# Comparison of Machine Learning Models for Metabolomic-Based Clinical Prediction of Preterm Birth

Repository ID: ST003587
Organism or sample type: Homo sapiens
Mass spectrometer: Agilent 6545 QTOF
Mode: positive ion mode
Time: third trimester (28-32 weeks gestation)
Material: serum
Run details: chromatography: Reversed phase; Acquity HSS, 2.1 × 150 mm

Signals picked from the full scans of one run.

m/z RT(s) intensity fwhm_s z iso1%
571.856 559 7.0e2 13 - -
549.341 560 1.9e3 12 1 21
431.296 561 4.2e3 6 1 24
248.164 561 7.4e2 5 - -
275.625 561 7.0e2 5 - -
279.156 561 1.4e3 5 - -
679.457 561 7.4e2 9 1 38
335.217 561 7.3e2 5 - -
263.200 561 2.1e3 4 1 19
387.270 561 9.2e2 4 - -
315.191 562 1.2e3 9 1 28
549.843 562 1.1e3 12 - -
321.202 562 7.6e2 16 - -
709.469 563 4.2e3 10 1 30
326.195 563 2.6e3 4 - -
354.226 563 3.3e3 4 1 16
415.210 563 1.6e3 4 - -
366.229 563 9.0e2 11 - -
335.160 563 3.1e3 4 1 20
317.207 563 1.9e3 4 1 17
365.171 563 1.0e3 5 - -
291.192 563 8.1e2 30 - -
353.228 564 2.3e3 4 - -
524.850 564 8.2e2 10 - -
527.328 565 2.4e3 12 - -
439.228 565 9.7e2 4 - -
439.264 565 7.3e2 5 - -
349.197 566 2.3e3 4 - -
298.200 566 1.3e3 4 - -
326.231 566 1.2e3 6 - -
186.185 566 1.7e3 5 - -
527.830 566 1.3e3 13 - -
505.315 567 3.4e3 12 - -
291.155 567 1.7e3 4 - -
433.255 567 6.9e2 14 - -
485.144 568 2.0e3 3 1 19
281.172 568 9.2e2 7 - -
337.161 568 1.3e3 4 - -
265.140 568 1.2e3 4 - -
259.129 568 7.0e2 4 - -
500.273 568 6.9e2 4 - -
478.291 568 2.2e3 3 1 27
505.817 568 1.5e3 12 - -
325.175 568 1.1e3 6 - -
502.837 569 9.2e2 12 - -
221.151 569 6.8e2 11 - -
295.187 569 1.7e3 6 1 18
483.302 570 4.3e3 11 1 15
249.182 570 4.1e3 6 - -
337.103 570 2.2e3 4 1 17
387.269 570 1.3e3 6 1 25
201.138 571 1.3e3 4 - -
502.291 571 8.3e2 4 1 36
307.166 571 6.8e2 5 - -
317.171 571 2.7e3 4 1 20
208.609 571 1.3e3 4 2 31
381.199 571 1.2e3 3 - -
695.446 571 8.1e2 3 - -
311.197 571 6.7e2 5 - -
382.293 572 2.0e3 4 1 26
368.114 572 1.8e3 4 1 15
261.183 572 1.3e3 6 - -
348.129 572 9.1e2 4 - -
287.632 572 6.8e2 4 - -
878.549 572 2.1e3 2 1 42
346.132 572 1.5e3 4 - -
233.151 572 1.2e3 5 - -
539.311 572 9.3e2 3 2 65
627.297 572 8.1e2 4 - -
610.306 572 8.0e2 4 - -
417.216 572 8.6e2 4 - -
644.401 572 7.5e2 12 2 64
288.633 573 1.2e3 5 - -
604.290 573 8.4e2 4 1 38
483.803 573 1.7e3 13 - -
480.824 573 1.2e3 12 - -
283.187 573 1.0e3 14 - -
616.460 573 8.2e2 11 - -
260.639 573 7.4e2 5 2 46
423.197 573 5.8e3 9 1 17
504.304 573 1.3e3 4 - -
343.223 574 9.3e2 12 - -
209.153 574 6.7e2 4 - -
482.322 574 2.7e3 5 - -
200.200 574 1.1e3 5 - -
438.205 574 1.6e3 6 1 19
357.277 574 1.5e3 4 1 29
568.337 574 1.2e3 4 1 38
566.320 575 4.7e3 5 1 28
373.197 575 2.8e3 6 1 21
291.646 575 2.6e3 5 2 35
458.811 575 1.3e3 10 2 44
622.389 575 1.1e3 11 1 33
450.297 575 7.1e2 10 2 60
461.289 576 4.2e3 11 2 48
299.182 576 1.7e3 5 - -
622.890 576 7.5e2 11 - -
347.160 577 1.0e3 3 - -
168.578 577 9.1e2 3 - -
292.190 577 7.2e2 4 - -
377.191 577 6.8e2 5 - -
279.156 577 1.5e3 5 - -
250.180 577 1.0e3 8 - -
347.180 577 9.5e2 5 - -
333.166 577 7.1e2 5 - -
387.212 578 1.0e3 6 - -
600.876 578 9.9e2 10 - -
481.275 578 3.3e3 3 1 27
245.153 578 1.1e3 4 - -
383.181 578 1.1e3 4 - -
271.136 578 1.1e3 5 - -
389.191 578 8.7e2 4 - -
547.283 578 3.2e3 3 - -
381.200 578 2.9e3 3 1 21
315.192 578 1.9e3 5 1 18
357.202 578 1.3e3 8 - -
311.125 578 1.2e3 4 - -
347.218 578 9.6e2 6 - -
500.273 579 5.1e3 3 1 19
361.233 579 3.3e3 4 1 18
313.096 579 1.6e3 4 - -
548.279 579 1.5e3 3 1 26
485.309 579 1.4e3 6 - -
367.208 579 1.2e3 3 - -
439.235 579 1.1e3 3 - -
572.435 579 8.8e2 9 - -
252.126 579 7.8e2 4 - -
211.100 579 7.5e2 4 - -
258.623 579 2.9e3 4 - -
331.223 579 1.3e3 8 1 24
335.218 579 1.1e3 4 - -
285.101 579 7.9e2 4 - -
440.279 579 6.9e2 6 - -
282.623 579 6.7e2 3 - -
439.276 579 4.1e3 8 2 49
259.129 579 2.5e3 3 1 15
600.375 579 1.6e3 9 1 25
578.362 580 2.0e3 14 - -
403.207 580 1.2e3 6 - -
403.245 580 9.0e2 5 - -
425.212 580 3.7e3 4 1 19
578.392 580 2.2e3 9 - -
524.273 580 2.0e3 3 - -
270.623 580 1.3e3 3 - -
435.197 580 1.1e3 10 - -
436.798 580 9.2e2 9 - -
373.233 580 2.2e3 3 1 20
548.377 580 1.1e3 2 - -
271.167 580 1.1e3 3 - -
140.067 581 1.7e3 5 - -
503.319 581 1.1e3 4 - -
399.249 581 7.1e2 3 - -
578.863 581 1.1e3 13 - -
627.297 581 2.9e3 7 - -
878.548 581 1.0e3 2 1 38
303.646 581 9.4e2 5 2 45
610.307 582 5.7e3 5 1 22
621.279 582 9.6e2 8 - -
855.563 582 1.2e3 10 - -
281.643 582 6.8e2 6 - -
287.632 582 1.8e3 7 2 30
558.291 582 1.4e3 5 - -
844.474 582 8.3e2 4 2 74
288.633 583 3.9e3 7 2 36
548.298 583 2.3e3 4 2 56
546.794 583 1.5e3 4 2 94
550.301 583 1.2e3 4 2 60
651.426 583 1.0e3 4 1 27
807.963 583 7.8e2 3 2 58
798.977 583 3.1e3 3 2 87
604.290 583 2.0e3 7 1 28
287.129 583 1.8e3 6 1 31
289.631 583 1.7e3 6 2 32
619.254 583 9.0e2 7 1 38
255.192 584 4.8e3 7 1 13
607.401 584 1.8e3 4 1 27
271.657 584 8.5e2 5 - -
551.311 584 4.6e3 4 2 52
810.976 584 1.3e3 3 2 105
825.985 584 7.7e2 4 2 87
813.986 584 2.4e3 4 2 90
563.311 584 1.1e3 5 2 58
559.295 584 9.3e2 5 2 36
563.375 585 3.1e3 3 1 25
811.537 585 2.3e3 9 1 35
104.106 585 5.5e3 7 - -
519.349 585 4.0e3 4 - -
560.296 585 8.9e2 5 2 67
634.307 585 7.2e2 5 1 35
514.393 585 8.1e2 4 - -
414.785 585 8.0e2 13 - -
628.297 585 7.5e2 7 - -
972.575 585 6.7e2 3 1 66
453.244 586 4.7e3 4 1 20
300.633 586 8.6e2 6 - -
470.367 587 1.1e3 4 - -
426.340 587 8.3e2 4 - -
236.221 587 1.2e3 4 - -
556.349 587 3.0e3 11 2 51
219.195 587 2.5e3 4 1 14
